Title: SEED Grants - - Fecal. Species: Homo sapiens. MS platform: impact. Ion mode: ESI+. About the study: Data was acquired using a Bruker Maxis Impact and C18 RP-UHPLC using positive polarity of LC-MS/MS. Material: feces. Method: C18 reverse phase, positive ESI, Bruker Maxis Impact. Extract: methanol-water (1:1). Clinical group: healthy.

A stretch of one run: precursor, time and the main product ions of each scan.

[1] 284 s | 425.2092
    m=425.2104 h=1000
    m=423.3163 h=404
    m=423.2722 h=331
    m=423.2319 h=729
    m=422.2491 h=140
    m=406.3094 h=79
    m=405.3104 h=245
    m=405.2746 h=88
    m=404.2647 h=72
    m=387.2929 h=109
    m=293.1887 h=73
    m=267.1268 h=78
    m=209.1148 h=127
    m=206.1195 h=100
    m=167.1058 h=123
    m=165.0890 h=136
    m=155.1062 h=115
    m=155.0686 h=80
    m=153.0908 h=93
    m=151.1116 h=89
    m=151.0742 h=78
    m=149.0960 h=77
    m=149.0579 h=672
    m=139.1113 h=80
    m=135.0773 h=83
    m=133.0990 h=95
    m=127.1117 h=85
    m=125.0936 h=102
    m=123.0787 h=115
    m=121.0980 h=72
    m=113.0591 h=82
    m=109.0993 h=79
    m=107.0862 h=104
    m=105.0670 h=81
    m=105.0321 h=228
    m=95.0843 h=112

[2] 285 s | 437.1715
    m=437.1702 h=76
    m=435.2656 h=146
    m=435.2306 h=98
    m=435.1570 h=1000
    m=434.2646 h=41
    m=417.2544 h=24
    m=416.2302 h=14
    m=378.1545 h=23
    m=377.1533 h=124
    m=347.1061 h=13
    m=317.1313 h=34
    m=291.1894 h=12
    m=247.1411 h=17
    m=246.1400 h=52
    m=245.1374 h=46
    m=236.1320 h=31
    m=235.1305 h=167
    m=228.1289 h=60
    m=227.1251 h=55
    m=190.1131 h=20
    m=189.1101 h=26
    m=176.1122 h=18
    m=175.1099 h=111
    m=172.1032 h=20
    m=171.1001 h=21
    m=157.0991 h=13
    m=153.0901 h=13
    m=147.0793 h=13
    m=142.0758 h=12
    m=133.0992 h=32
    m=131.0847 h=14
    m=126.0978 h=22
    m=125.0950 h=52
    m=123.1158 h=11
    m=107.0843 h=12
    m=97.0995 h=15

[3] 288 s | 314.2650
    m=314.2648 h=17
    m=301.1252 h=16
    m=296.2563 h=20
    m=263.0794 h=10
    m=245.0648 h=13
    m=209.0594 h=10
    m=173.1345 h=30
    m=172.1313 h=387
    m=155.1234 h=47
    m=154.1207 h=632
    m=150.0615 h=11
    m=149.0577 h=100
    m=143.1606 h=90
    m=142.1574 h=1000
    m=137.0946 h=30
    m=136.1103 h=26
    m=135.1142 h=13
    m=126.1246 h=10
    m=121.0987 h=13
    m=119.0851 h=26
    m=111.0801 h=13
    m=109.0993 h=76
    m=107.0840 h=14
    m=105.0327 h=37
    m=95.0839 h=22
    m=93.0695 h=18
    m=91.0534 h=18
    m=83.0849 h=44
    m=81.0678 h=13
    m=69.0690 h=14

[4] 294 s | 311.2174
    m=309.2498 h=943
    m=309.2039 h=78
    m=309.1666 h=42
    m=293.2535 h=172
    m=293.2108 h=55
    m=292.2424 h=167
    m=291.2387 h=1000
    m=265.2247 h=185
    m=263.2446 h=208
    m=263.2073 h=139
    m=247.2152 h=132
    m=179.1503 h=57
    m=165.1328 h=54
    m=163.1092 h=43
    m=158.1144 h=46
    m=152.1282 h=89
    m=151.1203 h=151
    m=149.0931 h=56
    m=149.0575 h=152
    m=145.0991 h=50
    m=139.1113 h=46
    m=137.0939 h=59
    m=135.1136 h=43
    m=135.0807 h=50
    m=133.0992 h=73
    m=131.0836 h=67
    m=123.0780 h=58
    m=119.0838 h=62
    m=109.0999 h=64
    m=109.0705 h=53
    m=107.0854 h=72
    m=107.0472 h=43
    m=95.0837 h=92
    m=95.0595 h=53
    m=93.0694 h=104
    m=81.0696 h=54

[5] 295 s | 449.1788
    m=449.1792 h=734
    m=447.2771 h=338
    m=447.2309 h=135
    m=335.0782 h=68
    m=326.1017 h=124
    m=289.0722 h=84
    m=279.1391 h=177
    m=278.1348 h=725
    m=234.1456 h=86
    m=232.1304 h=86
    m=227.1261 h=124
    m=225.1094 h=218
    m=223.0952 h=73
    m=218.1518 h=293
    m=217.1423 h=163
    m=216.1362 h=352
    m=212.1030 h=70
    m=205.0436 h=103
    m=204.0412 h=1000
    m=186.0306 h=199
    m=174.1265 h=59
    m=170.1144 h=58
    m=166.0294 h=62
    m=162.1259 h=110
    m=150.0537 h=520
    m=146.0586 h=98
    m=134.0582 h=392
    m=133.0633 h=207
    m=128.1423 h=194
    m=125.0909 h=80
    m=124.0853 h=664
    m=122.0694 h=66
    m=120.0796 h=112
    m=106.0649 h=83
    m=104.0477 h=167
    m=99.0793 h=156

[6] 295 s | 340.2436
    m=323.2340 h=36
    m=322.2345 h=234
    m=321.2527 h=18
    m=264.1935 h=22
    m=177.0889 h=20
    m=172.1320 h=21
    m=169.0832 h=19
    m=163.1108 h=20
    m=163.0719 h=40
    m=154.1222 h=25
    m=151.1307 h=98
    m=151.1113 h=48
    m=150.1259 h=1000
    m=148.1068 h=23
    m=141.0898 h=20
    m=137.0571 h=32
    m=135.1029 h=60
    m=134.1021 h=20
    m=133.0995 h=121
    m=131.0852 h=30
    m=125.0930 h=22
    m=123.1153 h=56
    m=122.0952 h=84
    m=121.0912 h=25
    m=119.0842 h=29
    m=109.1003 h=53
    m=109.0628 h=21
    m=108.0797 h=56
    m=107.0817 h=31
    m=105.0685 h=102
    m=105.0319 h=65
    m=98.0592 h=48
    m=95.0724 h=187
    m=94.0642 h=74
    m=93.0693 h=24
    m=91.0520 h=26

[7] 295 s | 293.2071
    m=277.2241 h=249
    m=275.2450 h=100
    m=275.2174 h=160
    m=274.2140 h=400
    m=249.2302 h=119
    m=247.2205 h=202
    m=246.2190 h=1000
    m=245.2033 h=113
    m=215.0210 h=110
    m=209.1159 h=145
    m=179.1496 h=83
    m=163.1087 h=130
    m=161.0959 h=98
    m=159.1147 h=93
    m=151.1096 h=214
    m=147.1148 h=141
    m=147.0943 h=105
    m=145.0990 h=145
    m=135.0757 h=145
    m=133.0979 h=170
    m=131.0872 h=83
    m=127.1117 h=105
    m=125.0579 h=269
    m=123.0805 h=100
    m=121.1015 h=125
    m=119.0841 h=157
    m=109.0975 h=131
    m=109.0647 h=189
    m=107.0846 h=177
    m=107.0489 h=175
    m=105.0696 h=238
    m=99.0793 h=107
    m=97.0643 h=90
    m=95.0839 h=211
    m=93.0691 h=216
    m=91.0526 h=160

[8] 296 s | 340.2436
    m=338.2371 h=35
    m=338.1820 h=30
    m=323.2402 h=40
    m=322.2327 h=134
    m=321.2891 h=30
    m=165.0888 h=39
    m=163.0733 h=96
    m=161.0957 h=34
    m=159.1146 h=28
    m=154.1204 h=44
    m=151.1300 h=78
    m=151.0764 h=30
    m=150.1258 h=1000
    m=149.0943 h=34
    m=149.0578 h=76
    m=145.0993 h=43
    m=135.1026 h=54
    m=133.0984 h=130
    m=131.0838 h=32
    m=123.1148 h=42
    m=123.0787 h=28
    m=122.0953 h=70
    m=121.0970 h=55
    m=121.0644 h=28
    m=109.0989 h=88
    m=108.0797 h=54
    m=107.0840 h=57
    m=105.0691 h=94
    m=105.0311 h=91
    m=99.0447 h=31
    m=95.0718 h=326
    m=95.0482 h=53
    m=94.0639 h=118
    m=93.0682 h=29
    m=85.0624 h=28
    m=81.0701 h=28

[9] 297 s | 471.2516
    m=471.2496 h=561
    m=469.3176 h=241
    m=469.2694 h=538
    m=469.2285 h=274
    m=468.2499 h=218
    m=468.2257 h=225
    m=262.1090 h=165
    m=261.1072 h=1000
    m=245.1369 h=253
    m=233.0748 h=211
    m=231.1165 h=170
    m=228.1292 h=188
    m=227.1255 h=883
    m=213.1096 h=287
    m=209.1135 h=239
    m=191.1048 h=305
    m=189.1103 h=204
    m=181.1205 h=680
    m=173.0928 h=145
    m=165.0896 h=165
    m=163.1101 h=499
    m=153.1244 h=199
    m=149.0932 h=299
    m=143.1037 h=149
    m=137.0963 h=155
    m=135.1151 h=279
    m=135.0779 h=161
    m=125.0944 h=445
    m=123.0796 h=161
    m=121.1011 h=164
    m=111.0789 h=209
    m=111.0421 h=239
    m=109.0997 h=152
    m=107.0844 h=147
    m=97.0990 h=225
    m=95.0836 h=212

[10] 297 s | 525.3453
    m=525.3458 h=1000
    m=523.3198 h=52
    m=523.2087 h=55
    m=522.3333 h=40
    m=508.3414 h=15
    m=507.3344 h=44
    m=464.1885 h=15
    m=463.1887 h=44
    m=403.1674 h=18
    m=356.2572 h=13
    m=355.2556 h=63
    m=343.1419 h=9
    m=337.2401 h=23
    m=301.0909 h=16
    m=281.2190 h=30
    m=264.2101 h=35
    m=263.2088 h=152
    m=261.1431 h=8
    m=261.1064 h=12
    m=245.1376 h=28
    m=227.1261 h=20
    m=221.1473 h=10
    m=201.1266 h=12
    m=193.1192 h=11
    m=189.1075 h=18
    m=163.1092 h=10
    m=163.0716 h=12
    m=153.0890 h=9
    m=149.0939 h=13
    m=137.0933 h=10
    m=135.0792 h=12
    m=127.0735 h=9
    m=125.0942 h=13
    m=109.1011 h=9
    m=107.0847 h=10
    m=95.0827 h=9

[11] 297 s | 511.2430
    m=511.2450 h=1000
    m=509.3495 h=129
    m=509.2973 h=270
    m=509.2674 h=225
    m=508.3504 h=126
    m=508.2963 h=97
    m=508.2448 h=72
    m=492.3388 h=48
    m=491.2928 h=44
    m=451.2544 h=50
    m=309.1611 h=39
    m=267.1199 h=47
    m=261.1047 h=42
    m=245.1371 h=43
    m=233.0780 h=39
    m=227.1274 h=44
    m=217.1187 h=55
    m=209.1525 h=40
    m=209.1150 h=45
    m=189.1120 h=61
    m=183.0976 h=67
    m=181.1241 h=44
    m=167.0666 h=58
    m=155.1044 h=69
    m=151.1107 h=40
    m=149.0942 h=53
    m=143.1036 h=44
    m=139.0725 h=51
    m=127.1096 h=43
    m=127.0744 h=55
    m=125.0934 h=90
    m=121.0973 h=65
    m=119.0850 h=40
    m=109.1007 h=52
    m=109.0636 h=41
    m=107.0847 h=78

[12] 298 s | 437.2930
    m=437.2934 h=733
    m=435.3121 h=108
    m=435.2643 h=1000
    m=434.2558 h=80
    m=421.2933 h=26
    m=420.3010 h=39
    m=419.2885 h=132
    m=419.2430 h=25
    m=418.2562 h=37
    m=417.3011 h=30
    m=417.2584 h=68
    m=249.1458 h=26
    m=227.1236 h=45
    m=213.1103 h=30
    m=204.0381 h=29
    m=193.1203 h=33
    m=173.0940 h=26
    m=153.0882 h=35
    m=151.1071 h=28
    m=142.1578 h=61
    m=142.0672 h=42
    m=141.0640 h=416
    m=139.1095 h=31
    m=137.0948 h=26
    m=135.1152 h=25
    m=135.0792 h=31
    m=125.0950 h=99
    m=124.0844 h=38
    m=124.0575 h=60
    m=123.0534 h=389
    m=121.0992 h=26
    m=109.0997 h=38
    m=107.0841 h=29
    m=97.0991 h=36
    m=93.0672 h=32
    m=81.0688 h=29
